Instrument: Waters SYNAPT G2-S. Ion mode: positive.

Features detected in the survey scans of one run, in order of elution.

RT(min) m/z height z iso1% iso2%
15.82 209.0114 1.2e3 - - -
15.82 324.9857 1.2e3 - - -
15.82 400.9832 1.2e3 - - -
15.82 801.6926 1.0e3 - - -
15.82 537.4847 9.9e2 1 39 -
15.82 813.6898 9.0e2 1 61 -
15.82 209.9148 8.8e2 - - -
15.82 192.9799 8.4e2 - - -
15.82 265.0201 8.0e2 - - -
15.82 751.2394 7.3e2 - - -
15.82 768.6912 6.9e2 - - -
15.82 120.9820 6.5e2 - - -
15.82 233.9147 6.3e2 - - -
15.82 844.7042 4.9e2 - - -
15.82 445.1172 4.3e2 - - -
15.82 717.6131 3.6e2 - - -
15.90 815.7066 1.1e3 - - -
15.90 689.2026 1.0e3 - - -
15.90 829.7232 9.7e2 - - -
15.90 549.4848 9.0e2 - - -
15.90 575.5018 8.0e2 - - -
15.90 565.5205 7.1e2 - - -
15.90 252.9394 6.3e2 - - -
15.90 563.4997 5.6e2 - - -
15.90 290.0145 5.4e2 - - -
15.90 301.0041 5.0e2 - - -
15.90 109.1021 4.7e2 - - -
15.90 839.7597 3.9e2 - - -
15.96 830.7285 9.0e2 - - -
15.96 601.5163 8.4e2 - - -
15.96 578.5189 8.1e2 - - -
15.96 801.6773 7.9e2 - - -
15.96 267.9977 7.4e2 - - -
15.96 237.0794 7.1e2 - - -
15.96 842.7291 6.1e2 1 76 83
15.96 210.9910 5.7e2 - - -
15.96 153.8599 4.0e2 - - -
15.96 369.3492 3.9e2 - - -
15.96 764.2266 3.6e2 - - -
16.04 603.5304 1.3e3 - - -
16.04 328.9638 1.1e3 - - -
16.04 431.0861 1.0e3 - - -
16.04 818.6603 8.5e2 - - -
16.04 668.6154 8.3e2 - - -
16.04 489.0533 8.0e2 - - -
16.04 250.9412 5.9e2 - - -
16.04 270.9763 5.0e2 - - -
16.04 179.0355 4.0e2 - - -
16.10 297.2180 8.6e2 - - -
16.10 829.7054 7.1e2 - - -
16.10 359.0075 5.4e2 - - -
16.10 268.9955 4.7e2 - - -
16.10 267.9674 3.8e2 - - -
16.10 509.4567 3.3e2 - - -
16.10 842.6887 2.8e2 - - -
16.18 325.9883 5.3e2 - - -
16.18 445.1199 4.0e2 - - -
16.18 337.1037 3.2e2 - - -
16.23 579.5281 7.6e2 - - -
16.23 328.9611 6.2e2 - - -
16.23 523.5997 4.5e2 - - -
16.23 605.5452 4.1e2 - - -
16.23 815.6384 4.1e2 - - -
16.23 135.0805 3.2e2 - - -
16.29 223.0634 1.1e3 - - -
16.29 291.9935 9.7e2 - - -
16.29 504.1056 7.5e2 - - -
16.29 578.5245 5.8e2 - - -
16.29 832.6766 5.6e2 - - -
16.29 236.1628 5.3e2 - - -
16.29 162.0917 3.5e2 - - -
16.37 208.0326 6.9e2 - - -
16.37 457.2691 6.5e2 - - -
16.37 723.5096 6.1e2 - - -
16.37 308.0246 6.0e2 - - -
16.37 292.1900 5.1e2 - - -
16.37 181.1585 5.1e2 - - -
16.37 816.6467 4.4e2 - - -
16.37 281.0132 3.9e2 - - -
16.43 696.6436 6.3e2 - - -
16.43 505.0966 5.0e2 - - -
16.43 239.1758 4.2e2 - - -
16.43 305.1878 4.2e2 - - -
16.43 788.6662 3.3e2 - - -
16.43 493.3837 3.0e2 - - -
16.51 371.1002 1.1e3 - - -
16.51 430.0872 1.1e3 - - -
16.51 358.0122 1.1e3 - - -
16.51 354.2834 5.8e2 - - -
16.51 280.1896 5.7e2 - - -
16.51 345.9891 3.8e2 - - -
16.51 526.4320 3.3e2 - - -
16.57 209.1644 1.3e3 - - -
16.57 138.0914 9.1e2 - - -
16.57 124.0860 8.7e2 - - -
16.57 237.1597 6.4e2 - - -
16.57 358.0663 6.0e2 - - -
16.57 220.1691 4.7e2 - - -
16.57 251.1778 4.7e2 - - -
16.65 522.5950 1.1e3 - - -
16.65 786.5946 9.4e2 - - -
16.65 105.0336 7.7e2 - - -
16.65 519.1400 7.2e2 - - -
16.65 505.1049 6.8e2 - - -
16.65 372.0625 6.6e2 - - -
16.65 823.7397 5.9e2 - - -
16.65 222.0847 5.3e2 - - -
16.65 499.1521 4.3e2 - - -
16.65 327.3802 4.1e2 - - -
16.65 780.1525 3.6e2 - - -
16.65 614.4857 3.3e2 - - -
16.65 233.1643 3.3e2 - - -
16.71 664.4547 1.4e3 - - -
16.71 102.0914 1.0e3 - - -
16.71 149.0596 9.0e2 - - -
16.71 191.0008 5.8e2 - - -
16.71 212.1644 5.5e2 - - -
16.71 290.1722 4.4e2 - - -
16.71 165.1381 2.8e2 - - -
16.77 210.1848 1.2e3 - - -
16.77 710.2021 1.2e3 1 43 -
16.77 750.5137 9.3e2 - - -
16.77 849.7783 7.4e2 - - -
16.77 227.2004 6.2e2 - - -
16.77 690.1929 6.1e2 - - -
16.77 252.1951 4.9e2 - - -
16.77 578.1244 3.1e2 - - -
16.85 294.2060 8.1e2 - - -
16.85 693.1716 7.8e2 - - -
16.85 520.1374 6.2e2 - - -
16.85 764.5357 6.0e2 - - -
16.85 151.0965 5.7e2 - - -
16.85 215.1262 4.9e2 - - -
16.85 228.1017 4.7e2 - - -
16.85 607.3871 4.7e2 - - -
16.85 259.1800 4.2e2 - - -
16.85 208.1329 3.4e2 - - -
16.91 796.7266 9.1e2 - - -
16.91 267.9997 8.5e2 - - -
16.91 809.7280 7.3e2 - - -
16.91 512.4122 6.6e2 - - -
16.91 170.1179 5.8e2 - - -
16.91 290.1750 5.7e2 - - -
16.91 164.1072 4.7e2 - - -
16.91 829.6594 4.5e2 - - -
16.91 194.1172 4.2e2 - - -
16.91 789.6357 3.9e2 - - -
16.91 281.1838 3.8e2 - - -
16.91 839.2334 3.7e2 - - -
16.91 651.1433 3.6e2 - - -
16.91 803.6518 3.2e2 - - -
16.91 325.9865 3.1e2 - - -
16.99 822.7542 9.4e2 - - -
16.99 234.1848 7.9e2 - - -
16.99 372.0651 7.8e2 - - -
16.99 223.0266 6.2e2 - - -
16.99 296.2934 5.7e2 - - -
16.99 280.0957 5.4e2 - - -
16.99 290.0144 5.2e2 - - -
16.99 388.2520 3.7e2 - - -
16.99 816.6965 3.5e2 - - -
16.99 623.6175 2.8e2 - - -
17.04 848.7622 1.3e3 1 81 -
17.04 519.1367 1.2e3 - - -
17.04 199.1799 5.4e2 - - -
17.04 149.0450 5.2e2 - - -
17.04 416.9771 5.2e2 - - -
17.04 283.2627 5.0e2 - - -
17.04 324.3247 4.6e2 - - -
17.04 552.6317 4.4e2 - - -
17.04 154.1226 3.9e2 - - -
17.04 135.0800 3.8e2 - - -
17.04 540.4441 3.0e2 - - -
17.12 152.1068 9.2e2 - - -
17.12 459.4732 8.7e2 - - -
17.12 177.1121 8.6e2 - - -
17.12 556.4385 6.9e2 - - -
17.12 838.2235 6.7e2 - - -
17.12 380.2936 6.0e2 - - -
17.12 407.3358 5.3e2 - - -
17.12 445.0811 4.7e2 - - -
17.12 101.0595 4.0e2 - - -
17.12 119.0866 3.4e2 - - -
17.12 284.0484 2.9e2 - - -
17.18 224.0599 6.2e2 - - -
17.18 577.1236 5.0e2 - - -
17.18 262.1834 4.3e2 - - -
17.18 268.2991 4.0e2 - - -
17.18 782.7284 4.0e2 - - -
17.18 476.3089 3.9e2 - - -
17.18 754.6884 3.8e2 - - -
17.18 818.6705 3.7e2 - - -
17.18 191.0555 3.0e2 - - -
17.24 327.0772 1.1e3 - - -
17.24 127.0728 5.5e2 - - -
17.24 207.1482 4.7e2 - - -
17.24 753.2370 4.6e2 - - -
17.24 792.6674 4.1e2 - - -
17.24 325.2112 4.0e2 - - -
17.24 373.0620 4.0e2 - - -
